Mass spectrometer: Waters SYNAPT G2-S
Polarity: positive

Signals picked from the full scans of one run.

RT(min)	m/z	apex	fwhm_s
4.08	457.203	2.8e3	5
4.08	241.180	2.7e3	5
4.08	265.143	2.7e3	6
4.08	444.223	2.3e3	3
4.08	149.097	2.1e3	7
4.08	449.178	1.5e3	4
4.08	258.170	1.2e3	4
4.08	280.152	1.2e3	5
4.08	309.167	1.2e3	7
4.08	165.091	1.1e3	6
4.08	223.094	1.0e3	6
4.08	281.172	1.0e3	5
4.08	151.075	9.9e2	3
4.08	463.087	9.5e2	6
4.08	247.133	8.4e2	6
4.08	297.167	7.8e2	6
4.08	206.118	5.7e2	6
4.08	205.122	5.5e2	9
4.08	178.086	4.6e2	4
4.10	165.055	1.8e3	6
4.10	267.120	1.6e3	8
4.10	349.125	1.3e3	8
4.10	207.065	1.2e3	4
4.10	137.097	9.2e2	8
4.10	239.060	8.8e2	4
4.10	131.087	8.0e2	9
4.10	312.123	6.3e2	5
4.10	368.206	5.6e2	6
4.10	132.081	5.3e2	3
4.10	385.149	4.1e2	6
4.12	347.113	1.9e3	5
4.12	249.111	6.6e2	7
4.12	169.122	4.6e2	9
4.13	270.171	1.3e3	8
4.13	252.160	1.2e3	4
4.13	283.060	8.2e2	4
4.13	243.103	6.7e2	11
4.13	292.153	4.7e2	8
4.15	309.087	2.0e3	5
4.15	196.144	1.8e3	4
4.15	485.118	1.8e3	5
4.15	459.092	1.7e3	4
4.15	460.218	8.4e2	4
4.15	211.169	6.3e2	4
4.15	263.082	4.5e2	5
4.17	325.150	5.4e3	5
4.17	308.147	4.2e3	6
4.17	229.123	2.5e3	5
4.17	411.198	1.7e3	4
4.17	177.164	1.6e3	5
4.17	322.126	1.1e3	4
4.17	231.076	9.4e2	5
4.17	253.143	6.9e2	12
4.17	165.127	6.4e2	12
4.17	409.183	5.2e2	6
4.19	195.138	1.8e3	4
4.19	240.159	1.4e3	5
4.19	280.152	1.2e3	5
4.19	220.169	1.0e3	4
4.19	411.163	9.7e2	5
4.19	164.108	7.3e2	6
4.19	406.205	5.8e2	4
4.19	324.115	5.5e2	5
4.19	341.244	5.0e2	4
4.19	210.111	4.6e2	4
4.19	307.152	4.1e2	17
4.19	289.141	4.1e2	6
4.20	268.154	1.7e3	6
4.20	233.079	1.1e3	5
4.20	250.145	8.1e2	6
4.22	151.112	9.9e2	6
4.22	164.038	9.4e2	5
4.22	290.136	7.9e2	3
4.22	335.148	5.7e2	11
4.24	299.102	1.8e3	5
4.24	122.027	7.5e2	5
4.25	251.162	4.4e3	6
4.25	385.183	1.2e3	13
4.25	175.148	6.2e2	19
4.25	793.442	6.1e2	7
4.27	264.121	1.1e3	4
4.27	223.094	8.7e2	8
4.27	403.138	5.3e2	6
4.29	372.238	4.9e3	9
4.29	309.160	2.3e3	6
4.29	173.133	2.1e3	8
4.29	133.101	1.4e3	10
4.29	240.102	1.2e3	5
4.29	224.127	7.5e2	7
4.29	131.086	6.4e2	10
4.31	407.167	6.5e3	6
4.31	191.143	5.1e3	7
4.31	485.191	2.8e3	6
4.31	423.137	1.9e3	6
4.31	251.126	6.4e2	18
4.31	429.150	4.9e2	6
4.31	523.144	4.7e2	6
4.31	439.103	4.4e2	5
4.33	301.070	2.3e3	5
4.33	209.154	2.0e3	6
4.33	367.175	1.6e3	6
4.33	109.065	1.0e3	6
4.33	270.170	8.9e2	5
4.33	295.154	8.3e2	9
4.33	135.080	7.7e2	9
4.33	371.204	6.5e2	9
4.33	249.149	6.2e2	8
4.33	231.137	5.8e2	8
4.33	109.101	4.9e2	7
4.33	344.151	4.9e2	16
4.33	181.085	4.4e2	6
4.35	308.147	4.1e3	6
4.35	237.146	3.8e3	6
4.35	286.164	1.1e3	5
4.35	293.136	1.1e3	8
4.35	167.107	1.1e3	6
4.35	137.133	9.8e2	5
4.35	279.158	9.1e2	7
4.35	130.050	8.8e2	5
4.35	195.137	6.7e2	8
4.35	181.122	5.5e2	5
4.35	249.110	5.4e2	9
4.35	175.112	5.1e2	12
4.35	415.192	5.0e2	10
4.35	337.161	4.4e2	9
4.37	207.101	1.6e3	8
4.37	394.221	6.7e2	4
4.39	268.154	1.9e3	8
4.39	281.118	9.0e2	5
4.39	193.122	6.7e2	9
4.39	266.141	5.1e2	10
4.39	210.111	5.1e2	9
4.39	323.183	4.4e2	18
4.40	379.136	1.8e3	5
4.40	299.128	1.5e3	6
4.40	286.106	9.5e2	3
4.40	151.112	8.7e2	6
4.40	290.136	7.8e2	6
4.40	195.101	7.8e2	5
4.40	250.144	7.3e2	6
4.40	321.167	6.2e2	8
4.40	397.183	5.7e2	9
4.40	309.167	5.3e2	8
4.40	294.131	5.0e2	4
4.40	369.028	4.3e2	10
4.40	145.102	4.2e2	17
4.40	245.153	4.2e2	8
4.42	451.123	3.4e3	5
4.42	149.060	1.6e3	5
4.42	473.105	1.2e3	5
4.42	181.049	5.0e2	4
4.42	489.075	4.9e2	5
4.42	376.185	4.7e2	13
4.42	497.140	4.6e2	12
4.42	549.102	4.4e2	5
4.44	291.121	1.8e3	5
4.44	259.097	1.7e3	5
4.44	497.067	9.5e2	4
4.44	205.123	7.4e2	5
4.44	107.049	5.8e2	6
4.44	273.076	5.8e2	11
4.44	273.109	5.4e2	8
4.44	307.094	5.3e2	6
4.45	475.087	7.2e2	5
4.45	251.128	5.7e2	18
4.47	360.147	1.0e3	13
4.47	183.101	4.2e2	6
4.49	223.094	1.5e3	5
4.49	165.091	8.5e2	5
4.49	181.065	4.7e2	4
4.51	277.047	7.4e3	4
4.51	325.212	4.4e3	5
4.51	364.139	4.1e3	5
4.51	265.142	2.5e3	7
4.51	458.201	2.2e3	5
4.51	322.126	1.7e3	4
4.51	239.059	1.6e3	5
4.51	396.110	1.4e3	5
4.51	188.107	1.1e3	5
4.51	173.084	9.1e2	5
4.51	247.133	9.1e2	5
4.51	267.121	9.0e2	7
4.51	199.075	8.4e2	4
4.51	339.018	7.7e2	4
4.51	434.124	7.2e2	9
4.51	531.102	6.5e2	4
4.51	147.010	6.3e2	5
4.51	227.071	5.8e2	4
4.51	299.092	5.7e2	6
4.51	151.075	5.6e2	5
4.51	165.020	5.6e2	4
4.51	156.015	5.1e2	6
4.51	293.021	4.3e2	4
4.52	390.122	5.3e3	5
4.52	197.063	2.8e3	5
4.52	395.077	2.4e3	5
4.52	236.111	1.9e3	5
4.52	121.065	1.1e3	5
4.52	299.128	8.5e2	8
4.52	237.112	5.5e2	7
